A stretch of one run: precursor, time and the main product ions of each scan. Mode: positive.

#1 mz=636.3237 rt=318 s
199.1469 : 100
259.1692 : 46
559.2756 : 41
579.2773 : 29
260.1731 : 22
257.1901 : 16
557.2894 : 16
117.0677 : 16
560.2770 : 14
157.1027 : 12
319.2028 : 11
581.2511 : 11
323.1589 : 9
255.1779 : 9
577.2600 : 9
519.2524 : 9
107.0925 : 8
633.3456 : 8
185.0219 : 8
583.1989 : 8
200.1522 : 8
361.7331 : 8
399.2281 : 8
195.1069 : 7
199.2204 : 7
417.2003 : 7
503.0941 : 7
198.9059 : 7
634.3465 : 7
85.0965 : 7
518.2420 : 7
395.2065 : 7
171.1171 : 6
283.1036 : 6
339.1933 : 6
361.1782 : 6

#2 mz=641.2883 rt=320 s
641.2801 : 100
639.2992 : 44
199.1508 : 23
579.2775 : 15
521.2352 : 10
581.2521 : 8
519.2552 : 7
303.1893 : 7
582.2722 : 6
145.1030 : 6
353.2757 : 6
572.9643 : 6
335.1672 : 5
461.2455 : 5
459.2280 : 5
187.1059 : 5
217.0678 : 5
315.2010 : 5
349.1130 : 5
421.3019 : 5
616.3470 : 5
343.9902 : 4
119.0834 : 4
131.0830 : 4
142.1666 : 4
157.1014 : 4
514.0593 : 4
229.1586 : 4
128.0651 : 4
357.1569 : 4
373.1155 : 4
461.2136 : 4
593.7021 : 4
161.0982 : 4
311.1882 : 4
563.3457 : 4

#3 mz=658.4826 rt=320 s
117.0905 : 100
175.1307 : 47
357.1528 : 25
349.2594 : 23
349.1784 : 16
176.1342 : 14
231.1648 : 11
471.3011 : 10
233.1899 : 10
655.3281 : 10
644.4241 : 10
325.1673 : 10
658.4796 : 9
153.1250 : 9
551.5862 : 9
639.4787 : 9
213.1352 : 9
263.1817 : 9
299.1289 : 9
345.0461 : 9
233.1751 : 8
368.1965 : 8
453.0779 : 8
656.3375 : 8
118.0909 : 8
341.1456 : 8
111.1137 : 7
485.1229 : 7
203.1162 : 7
269.2147 : 7
323.1249 : 7
475.2552 : 7
321.2560 : 7
358.1521 : 7
629.3799 : 7
132.0926 : 7

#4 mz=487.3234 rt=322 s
487.3203 : 100
442.1829 : 20
437.1986 : 18
247.1989 : 16
187.1451 : 15
293.2095 : 15
81.0704 : 15
175.1443 : 15
121.1011 : 14
413.2531 : 14
421.1426 : 14
177.0028 : 13
190.1720 : 12
365.1481 : 11
149.1324 : 10
205.1637 : 10
338.2121 : 10
443.1957 : 10
117.0686 : 9
353.2074 : 9
444.1945 : 9
451.4982 : 9
465.2553 : 9
304.1954 : 9
231.0471 : 8
291.1932 : 8
417.1516 : 8
449.1647 : 8
95.0836 : 8
160.9669 : 8
223.1649 : 8
223.9803 : 8
245.1809 : 8
432.2326 : 8
485.2329 : 8
405.1825 : 8

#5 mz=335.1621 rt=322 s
335.1644 : 100
171.1182 : 13
197.0318 : 11
277.1446 : 11
180.1777 : 10
261.0294 : 10
147.1142 : 9
282.0896 : 9
227.1934 : 9
195.1184 : 7
254.1450 : 7
140.0771 : 6
317.1379 : 6
302.1607 : 6
235.1350 : 5

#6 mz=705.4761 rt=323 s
357.2804 : 100
358.2850 : 37
355.2643 : 35
375.2856 : 21
373.2704 : 16
356.2664 : 16
339.2649 : 12
337.2496 : 9
263.1955 : 8
175.1446 : 8
215.1772 : 7
374.2773 : 6
229.1934 : 6
163.1480 : 6
209.1502 : 6
227.1784 : 6
415.2779 : 6
189.1640 : 5
357.1455 : 5
338.2609 : 5
359.2744 : 5
201.1659 : 5
115.9366 : 5
261.1913 : 5
195.1361 : 5
241.1649 : 4
683.3290 : 4
642.3044 : 4
144.0886 : 4
335.1563 : 4
356.2297 : 4
159.1179 : 4
165.0765 : 4
137.1347 : 4
369.1703 : 4
423.1704 : 4

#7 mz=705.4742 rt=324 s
357.2816 : 100
355.2641 : 60
373.2709 : 55
358.2849 : 32
356.2680 : 31
337.2515 : 26
374.2777 : 16
413.2697 : 14
375.2906 : 9
338.2517 : 8
131.0859 : 7
280.2211 : 7
405.1583 : 6
191.1494 : 6
117.0671 : 6
175.1475 : 6
359.2822 : 6
423.1703 : 6
644.0182 : 6
189.1651 : 6
297.2554 : 5
703.3557 : 5
267.1782 : 5
161.1326 : 5
199.1379 : 5
351.7349 : 5
575.3462 : 5
193.1187 : 4
376.2906 : 4
105.0693 : 4
269.1911 : 4
637.3488 : 4
247.1713 : 4
360.2856 : 4
190.0455 : 4
155.0866 : 4

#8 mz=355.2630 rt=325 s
355.2659 : 100
331.1952 : 54
337.2491 : 35
339.2669 : 27
313.1783 : 22
223.1500 : 19
185.1323 : 18
253.1976 : 18
163.1509 : 16
81.0708 : 15
221.1497 : 15
275.2111 : 15
161.1342 : 14
189.1633 : 14
243.2130 : 14
338.2603 : 13
135.1191 : 13
91.0521 : 13
353.1929 : 13
313.2191 : 12
227.1741 : 12
121.0994 : 12
173.1306 : 11
153.0881 : 11
243.1710 : 11
213.1671 : 10
215.1794 : 10
235.1687 : 9
241.1606 : 9
247.1693 : 9
95.0879 : 8
108.0793 : 8
257.1904 : 8
332.2807 : 8
265.1894 : 8
149.1366 : 7

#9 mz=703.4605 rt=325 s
355.2609 : 100
373.2712 : 82
357.2775 : 56
337.2484 : 37
374.2790 : 21
356.2678 : 21
247.1659 : 17
338.2559 : 12
145.1028 : 8
359.1536 : 8
339.2613 : 8
371.1576 : 8
372.1630 : 8
699.3127 : 8
701.3088 : 8
423.1754 : 7
345.2141 : 7
509.2593 : 7
185.1342 : 7
357.2411 : 7
373.2289 : 7
118.8957 : 7
143.0859 : 6
697.8829 : 6
199.1477 : 6
388.1629 : 6
128.0671 : 6
123.1180 : 6
267.1698 : 6
101.0560 : 5
245.1903 : 5
262.1864 : 5
325.2159 : 5
358.2784 : 5
375.2740 : 5
95.0488 : 5

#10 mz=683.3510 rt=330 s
357.1470 : 100
372.1722 : 34
681.3066 : 34
371.1641 : 21
381.2248 : 14
679.4547 : 14
680.4607 : 13
621.2946 : 12
221.1474 : 12
89.0591 : 11
646.1053 : 10
664.8763 : 10
339.2498 : 10
367.1886 : 10
359.1450 : 10
185.1310 : 9
212.2121 : 9
228.0646 : 9
373.1410 : 9
680.4074 : 9
282.1217 : 8
577.3509 : 8
240.0599 : 8
383.2198 : 8
466.0867 : 8
632.4250 : 8
195.1362 : 8
357.0985 : 8
436.2188 : 8
681.2150 : 8
219.1270 : 7
255.1525 : 7
439.1336 : 7
481.3084 : 7
368.8033 : 7
529.1357 : 7

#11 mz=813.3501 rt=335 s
813.3585 : 100
753.3391 : 27
811.3900 : 16
693.3112 : 14
371.2186 : 12
754.3337 : 12
119.0834 : 9
751.3496 : 8
311.2013 : 8
251.1859 : 7
810.3649 : 7
142.0753 : 6
453.2301 : 6
573.2773 : 6
215.1292 : 6
571.2902 : 6
115.0547 : 5
405.1546 : 5
766.6714 : 5
364.2638 : 5
594.2730 : 5
750.3273 : 5
131.0871 : 4
146.1002 : 4
197.1233 : 4
633.3084 : 4
634.3110 : 4
483.2806 : 4
727.3405 : 4
767.1505 : 4
170.1059 : 4
437.1834 : 4
809.5375 : 4
153.0633 : 4
276.1395 : 4
613.0845 : 4

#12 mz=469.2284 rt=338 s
409.2190 : 100
422.2232 : 91
419.1854 : 75
353.1545 : 69
381.2059 : 67
133.1027 : 64
275.0957 : 63
404.2025 : 60
436.6898 : 57
389.2372 : 52
89.0655 : 49
318.0150 : 44
344.1849 : 44
466.2862 : 44
438.1946 : 43
406.3191 : 41
187.0988 : 40
347.2374 : 40
167.0161 : 37
451.7884 : 37
231.1681 : 36
296.0508 : 36
381.1716 : 36
349.1958 : 35
384.1308 : 35
421.1801 : 35
143.1008 : 33
427.3167 : 33
293.1381 : 32
365.1465 : 31
422.1688 : 31
423.7805 : 31
467.3199 : 31
193.1128 : 29
237.1305 : 29
345.2079 : 29

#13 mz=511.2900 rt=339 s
511.2870 : 100
389.1904 : 13
89.0595 : 11
509.2255 : 11
509.3215 : 9
199.1703 : 8
165.1370 : 8
177.1664 : 8
419.1829 : 7
509.2778 : 7
85.0687 : 7
425.7318 : 7
355.0652 : 7
118.0860 : 6
119.0841 : 6
201.1688 : 6
121.0624 : 6
273.1807 : 6
175.1082 : 5
175.0786 : 5
107.0757 : 5
340.2990 : 5
181.9790 : 5
448.7443 : 5
458.3501 : 5
123.0824 : 4
493.2922 : 4
503.2153 : 4
508.2611 : 4
133.0982 : 4
195.0493 : 4
473.0184 : 4
440.1450 : 4
466.0968 : 4
81.0708 : 4
191.1352 : 4

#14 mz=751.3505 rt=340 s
751.3406 : 100
691.3461 : 26
177.1130 : 21
691.3094 : 18
131.0694 : 17
365.1447 : 16
726.3749 : 15
401.1745 : 15
371.2550 : 14
391.2257 : 13
227.1485 : 12
672.5109 : 12
383.1576 : 12
385.1815 : 11
747.3939 : 11
477.0245 : 10
714.9587 : 10
749.5454 : 10
451.2651 : 10
573.3190 : 10
629.3794 : 10
95.0850 : 10
629.4279 : 10
660.7334 : 10
710.3674 : 10
133.0564 : 10
145.1016 : 10
253.1626 : 10
667.4008 : 10
107.0499 : 9
366.0096 : 9
452.0351 : 9
527.7895 : 9
575.3223 : 9
692.3284 : 9
705.0062 : 9

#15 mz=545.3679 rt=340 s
545.3652 : 100
503.3250 : 14
543.3875 : 12
155.1051 : 9
364.2652 : 9
133.0888 : 9
180.9774 : 9
427.2597 : 9
480.2628 : 9
522.0927 : 9
83.0871 : 9
461.1591 : 8
211.0190 : 8
215.1203 : 8
433.2069 : 8
388.6939 : 8
428.2629 : 8
451.2394 : 8
462.1888 : 8
525.3589 : 8
185.1120 : 7
261.0925 : 7
198.2537 : 7
85.1004 : 6
295.2041 : 6
486.1302 : 6
160.9784 : 6
227.0652 : 6
457.1982 : 6
543.2925 : 6
267.1463 : 6
482.3325 : 6
531.3664 : 6
370.1969 : 6
402.9867 : 6
136.0735 : 5

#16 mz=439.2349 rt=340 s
437.2437 : 100
317.2108 : 60
379.2070 : 56
377.2321 : 38
319.1841 : 29
380.2150 : 29
199.1761 : 24
395.1638 : 24
209.0605 : 23
423.3174 : 23
386.2225 : 20
160.1208 : 19
171.1343 : 19
115.1036 : 18
380.7808 : 18
121.1040 : 18
387.2733 : 18
417.1102 : 18
145.1041 : 17
203.1883 : 17
433.4771 : 17
178.1677 : 16
195.1253 : 16
378.2396 : 16
204.9823 : 15
135.1158 : 15
177.1629 : 15
358.1537 : 15
89.0576 : 14
353.2433 : 14
433.1863 : 14
185.0300 : 14
309.1409 : 13
319.2412 : 13
380.1732 : 13
233.1700 : 12

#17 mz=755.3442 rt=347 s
755.3508 : 100
753.3708 : 38
635.3067 : 12
714.3266 : 12
693.3401 : 11
513.2893 : 11
253.1997 : 11
695.3038 : 10
695.3403 : 9
694.3535 : 9
633.3214 : 8
247.1713 : 8
751.3864 : 8
573.3091 : 8
515.3023 : 7
151.1549 : 7
752.4030 : 7
235.1520 : 7
335.1953 : 7
171.1188 : 6
174.0737 : 6
313.2141 : 6
453.2603 : 6
574.3387 : 6
634.3251 : 6
168.9958 : 6
117.0714 : 5
160.1228 : 5
368.2095 : 5
610.0705 : 5
634.9309 : 5
637.3558 : 5
673.3521 : 5
396.2340 : 5
635.9338 : 5
636.3196 : 5

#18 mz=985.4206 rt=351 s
985.4321 : 100
983.4859 : 15
193.1030 : 14
745.3525 : 14
155.0855 : 14
484.2758 : 13
983.4358 : 13
423.2519 : 12
371.1630 : 11
981.4341 : 11
925.4007 : 11
173.1309 : 9
863.5467 : 9
625.2966 : 8
803.4127 : 8
195.1126 : 8
332.2220 : 8
863.4028 : 8
981.5541 : 8
248.1594 : 8
686.3182 : 8
981.4979 : 7
125.0595 : 7
865.6811 : 7
136.1201 : 7
190.1395 : 7
543.2891 : 7
743.3756 : 7
865.3880 : 7
911.8325 : 7
125.0153 : 7
277.0980 : 7
581.2689 : 7
159.1201 : 6
177.1121 : 6
218.1118 : 6

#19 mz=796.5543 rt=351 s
796.5460 : 100
145.1058 : 8
243.1190 : 7
157.1030 : 7
415.2193 : 6
185.1346 : 6
371.1570 : 6
639.3079 : 6
199.1210 : 6
793.5146 : 6
234.0740 : 5
450.2517 : 5
541.6099 : 5
737.3947 : 5
792.4775 : 5
793.5764 : 5
512.3216 : 5
147.1239 : 5
519.1785 : 5
82.0641 : 5
184.9098 : 5
372.1673 : 5
737.2423 : 5
127.1475 : 4
433.1986 : 4
737.3466 : 4
792.5907 : 4
133.0554 : 4
249.1788 : 4
417.1628 : 4
551.2938 : 4
575.0062 : 4
613.3303 : 4
679.4301 : 4
249.0401 : 4
457.2113 : 4

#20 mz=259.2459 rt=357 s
230.2477 : 100
240.2316 : 39
259.2433 : 27
231.2518 : 14
212.2361 : 9
242.2314 : 4
213.2407 : 3
91.0614 : 3
232.2503 : 2

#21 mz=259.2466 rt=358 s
230.2467 : 100
240.2333 : 51
259.2439 : 29
231.2525 : 22
241.2305 : 13
212.2391 : 8
213.2419 : 5
186.2242 : 5
174.0975 : 2
181.1618 : 2

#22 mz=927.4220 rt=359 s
927.4193 : 100
867.4074 : 34
923.4418 : 31
925.4484 : 24
923.0223 : 20
865.4204 : 18
924.5396 : 17
826.5713 : 17
195.1111 : 14
627.3120 : 12
211.1474 : 11
213.1698 : 11
807.3673 : 11
808.3818 : 10
182.1079 : 10
825.5468 : 9
924.3035 : 9
218.1135 : 9
804.4057 : 8
868.3920 : 8
147.0456 : 8
119.0872 : 8
155.0897 : 8
888.6097 : 8
924.4282 : 8
566.3747 : 8
257.1647 : 7
307.1771 : 7
717.3882 : 7
727.4116 : 7
749.4432 : 7
145.1021 : 7
339.2713 : 7
625.3491 : 7
805.3920 : 7
864.5049 : 7

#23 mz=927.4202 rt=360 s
927.4307 : 100
925.4526 : 79
826.5568 : 35
807.3796 : 28
867.3890 : 27
924.4155 : 21
627.3132 : 19
827.5873 : 17
923.4214 : 15
369.2056 : 12
169.1025 : 11
807.5367 : 11
924.0261 : 10
688.3350 : 10
747.3503 : 10
805.4142 : 10
807.4357 : 10
747.3975 : 9
509.2931 : 9
565.3152 : 8
726.4884 : 8
922.9958 : 8
425.2658 : 8
629.3240 : 8
668.3126 : 8
745.3779 : 8
869.3941 : 8
167.1403 : 8
169.0663 : 8
245.1880 : 8
569.2419 : 8
891.9667 : 8
685.3461 : 8
686.3893 : 8
201.1127 : 7
206.1139 : 7

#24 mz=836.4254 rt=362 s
339.2325 : 100
279.2120 : 90
781.3563 : 85
737.5112 : 78
759.3671 : 77
399.2566 : 44
237.1669 : 41
541.2781 : 35
171.1194 : 35
459.2747 : 33
181.1020 : 31
400.2549 : 31
241.1592 : 30
721.3360 : 28
760.3826 : 27
121.0986 : 26
699.3591 : 26
159.1151 : 24
662.3278 : 24
661.3281 : 23
197.1326 : 22
419.2284 : 22
755.3690 : 22
507.3089 : 22
280.2142 : 21
481.2641 : 21
779.3875 : 20
124.1225 : 20
195.1158 : 19
219.0604 : 19
738.5173 : 18
235.1500 : 18
159.0979 : 17
700.3655 : 17
759.5452 : 17
765.8292 : 17

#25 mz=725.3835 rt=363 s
385.1785 : 100
89.0612 : 20
297.2447 : 18
529.2589 : 15
161.1356 : 14
229.1587 : 14
386.1849 : 14
607.3177 : 14
723.3629 : 14
133.0900 : 14
485.3008 : 13
600.3836 : 11
183.1270 : 11
719.4592 : 10
722.4809 : 10
235.7947 : 10
254.1473 : 10
530.2559 : 10
279.1865 : 9
650.9186 : 9
289.1852 : 9
658.3808 : 9
367.2036 : 9
723.4656 : 9
376.1693 : 9
694.8860 : 9
447.2299 : 8
637.0446 : 8
166.0942 : 8
187.1486 : 8
582.8274 : 8
719.9450 : 8
722.3870 : 8
129.0685 : 8
236.1768 : 8
135.0775 : 7

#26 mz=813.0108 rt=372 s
813.0109 : 100
810.5329 : 86
811.0389 : 65
133.0859 : 52
89.0598 : 44
177.1129 : 29
247.2056 : 20
121.0660 : 18
291.2322 : 17
221.1354 : 11
802.0131 : 9
175.0953 : 8
292.2418 : 8
87.0454 : 7
124.0785 : 7
248.2083 : 7
149.0997 : 7
131.0683 : 7
407.2027 : 6
243.1512 : 6
802.5234 : 5
804.9985 : 5
117.0923 : 5
789.4394 : 5
193.1215 : 5
811.3781 : 5
273.2194 : 5
178.1158 : 5
85.0999 : 4
165.0913 : 4
219.1228 : 4
727.4042 : 4
90.0617 : 4
495.2472 : 4
355.2315 : 4
451.2260 : 4

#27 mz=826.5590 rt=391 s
826.5583 : 100
823.4197 : 13
824.4088 : 8
822.6154 : 6
823.6223 : 3
824.5687 : 3
763.3723 : 2
165.0900 : 1
397.2472 : 1
703.3585 : 1
134.0894 : 1
325.2734 : 1

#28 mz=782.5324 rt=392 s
782.5323 : 100
778.5782 : 5
89.0600 : 3
325.2745 : 3
780.4952 : 3
779.5815 : 2
779.4849 : 2
133.0878 : 2
141.0701 : 1

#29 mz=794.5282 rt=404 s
794.5259 : 100
291.2339 : 19
791.5944 : 18
747.4875 : 16
247.2091 : 13
133.0854 : 13
147.0771 : 10
248.2065 : 9
792.4589 : 9
355.2608 : 9
671.4062 : 9
532.3859 : 8
205.1118 : 8
245.1912 : 8
89.0605 : 8
111.0847 : 8
257.1613 : 7
474.2487 : 7
155.0667 : 7
289.1933 : 7
249.1396 : 7
291.1481 : 7
576.2486 : 6
675.3878 : 6
722.8693 : 6
766.0237 : 6
790.5412 : 6
205.1886 : 6
346.3559 : 6
748.4997 : 6
129.0674 : 6
215.1665 : 6
787.8986 : 6
790.8939 : 6
792.5123 : 6
167.0898 : 6

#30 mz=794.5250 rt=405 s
794.5170 : 100
247.2024 : 26
747.4765 : 18
89.0584 : 17
147.0786 : 17
790.5802 : 13
564.2906 : 12
177.1145 : 11
189.1673 : 11
791.5593 : 10
248.2065 : 10
291.2325 : 10
169.0988 : 9
355.2699 : 9
791.6077 : 9
671.4421 : 9
115.0570 : 9
211.1315 : 9
133.0894 : 8
178.1143 : 8
237.0660 : 8
291.1523 : 8
495.3517 : 8
790.9623 : 8
85.0637 : 8
178.0864 : 8
229.1604 : 8
304.2772 : 8
615.9062 : 8
201.1256 : 8
147.0575 : 8
245.1978 : 8
407.1976 : 8
570.3358 : 8
198.1403 : 7
537.2274 : 7

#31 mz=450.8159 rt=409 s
351.2007 : 100
89.0601 : 97
133.0851 : 79
177.1110 : 77
442.3020 : 74
188.1010 : 57
166.0889 : 44
85.1022 : 42
232.1275 : 38
442.8068 : 38
144.0783 : 27
210.1149 : 27
437.2342 : 26
301.2159 : 26
134.0882 : 25
254.1399 : 24
323.2271 : 23
257.1987 : 21
345.7440 : 21
351.7025 : 20
127.1460 : 20
449.3071 : 20
340.2094 : 20
199.1232 : 19
155.1002 : 19
352.2039 : 18
221.1379 : 17
243.1548 : 17
450.8168 : 16
333.1856 : 15
175.0887 : 14
102.0690 : 13

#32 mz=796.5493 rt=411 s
796.5500 : 100
792.6007 : 4
255.2332 : 3
794.5123 : 2
794.5535 : 2
133.0862 : 2
793.5033 : 1

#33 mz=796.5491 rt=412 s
796.5472 : 100
792.5968 : 4
89.0587 : 3
794.4997 : 3
793.4292 : 3
793.5943 : 3
133.0842 : 2
793.4841 : 2
115.0753 : 1

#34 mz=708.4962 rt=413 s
708.4946 : 100
255.2313 : 4
705.5486 : 1
706.4492 : 1

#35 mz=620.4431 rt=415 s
620.4436 : 100
540.0049 : 18
477.9910 : 8
455.9857 : 7
558.0171 : 7
331.9561 : 7
393.9723 : 7
245.9360 : 7
475.9930 : 6
289.9439 : 6
413.9757 : 5
269.9349 : 5
246.9221 : 4
290.9267 : 4
351.9597 : 4
287.9490 : 4
247.9326 : 4
415.9723 : 4
243.9404 : 4
267.9422 : 4
274.9314 : 3
291.9362 : 3
349.9650 : 3
255.2327 : 3
227.9249 : 3
204.9738 : 3
309.9529 : 3
618.4208 : 2
285.9534 : 2
248.9169 : 2
225.9332 : 2
353.9549 : 2
373.9623 : 2
617.3925 : 2
411.9785 : 2
229.9220 : 2

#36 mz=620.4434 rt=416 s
620.4432 : 100
540.0060 : 25
477.9903 : 11
413.9777 : 9
558.0181 : 9
331.9554 : 9
393.9703 : 8
289.9432 : 8
245.9376 : 8
247.9336 : 8
475.9948 : 7
269.9366 : 7
455.9855 : 6
351.9607 : 6
287.9453 : 6
415.9721 : 5
290.9285 : 5
243.9412 : 5
246.9203 : 5
229.9200 : 4
267.9419 : 4
329.9557 : 4
227.9242 : 3
285.9532 : 3
411.9782 : 3
274.9311 : 3
248.9147 : 3
309.9501 : 3
333.9509 : 3
225.9329 : 3
232.9202 : 3
212.9153 : 3
288.9312 : 3
265.9465 : 3
617.3883 : 3
311.9462 : 3

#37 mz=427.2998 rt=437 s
427.3033 : 100
370.3104 : 4
113.0572 : 4
162.0725 : 3
335.3114 : 3
247.2112 : 3
99.0780 : 3
367.2928 : 3
409.0855 : 3
220.9078 : 2
365.1294 : 2
166.0880 : 2
286.2491 : 2
425.1120 : 2

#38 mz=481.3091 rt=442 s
481.3062 : 100
283.2631 : 57
133.0848 : 19
89.0613 : 11
479.3330 : 9
87.0456 : 8
284.2718 : 7
85.1011 : 6
283.1680 : 5
479.3918 : 5
99.1154 : 4
177.1123 : 4
265.1672 : 4
391.3477 : 4
239.2603 : 3
114.1294 : 3
83.0825 : 3
166.0923 : 3
327.2060 : 3
196.2138 : 3
168.1100 : 2
470.3166 : 2
103.0735 : 2
232.1222 : 2
269.2474 : 2
91.0725 : 2
309.1955 : 2
144.0772 : 2
301.2351 : 2
351.2073 : 2
285.2446 : 2
97.0990 : 2
470.8138 : 2

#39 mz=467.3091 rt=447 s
467.3113 : 100
133.0834 : 25
188.1012 : 19
89.0621 : 15
177.1087 : 14
166.0899 : 14
351.1996 : 12
283.2647 : 11
456.3323 : 10
239.1506 : 9
465.3272 : 8
144.0790 : 8
421.3519 : 7
232.1286 : 6
85.1040 : 6
221.1370 : 6
293.2178 : 6
113.1315 : 4
276.1547 : 4
333.1217 : 4
185.1269 : 4
193.1553 : 4
458.2752 : 4
329.1736 : 4
420.3282 : 4
95.0826 : 4
393.2026 : 4
333.2664 : 3
164.1093 : 3

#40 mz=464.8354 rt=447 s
351.2029 : 100
89.0618 : 94
166.0927 : 70
359.2623 : 68
133.0872 : 66
456.3110 : 66
223.2261 : 52
456.8308 : 52
369.9486 : 51
454.3271 : 44
288.1838 : 41
351.7083 : 40
422.3717 : 39
155.0985 : 38
85.1014 : 35
203.1723 : 35
349.2751 : 35
427.3543 : 35
210.1168 : 34
315.2807 : 33
457.8351 : 33
134.0924 : 32
449.3790 : 32
87.0433 : 31
219.1255 : 30
107.0681 : 29
159.1116 : 29
265.1666 : 29
449.3468 : 29
117.0948 : 28
232.1331 : 28
318.2480 : 28
195.1150 : 27
363.3072 : 27

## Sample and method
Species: Homo sapiens
MS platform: maXis
Study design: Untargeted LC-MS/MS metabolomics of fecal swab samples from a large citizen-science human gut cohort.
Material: feces
Clinical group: healthy
Extract: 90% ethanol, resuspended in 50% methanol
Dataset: AmericanGut3K dataset
MassIVE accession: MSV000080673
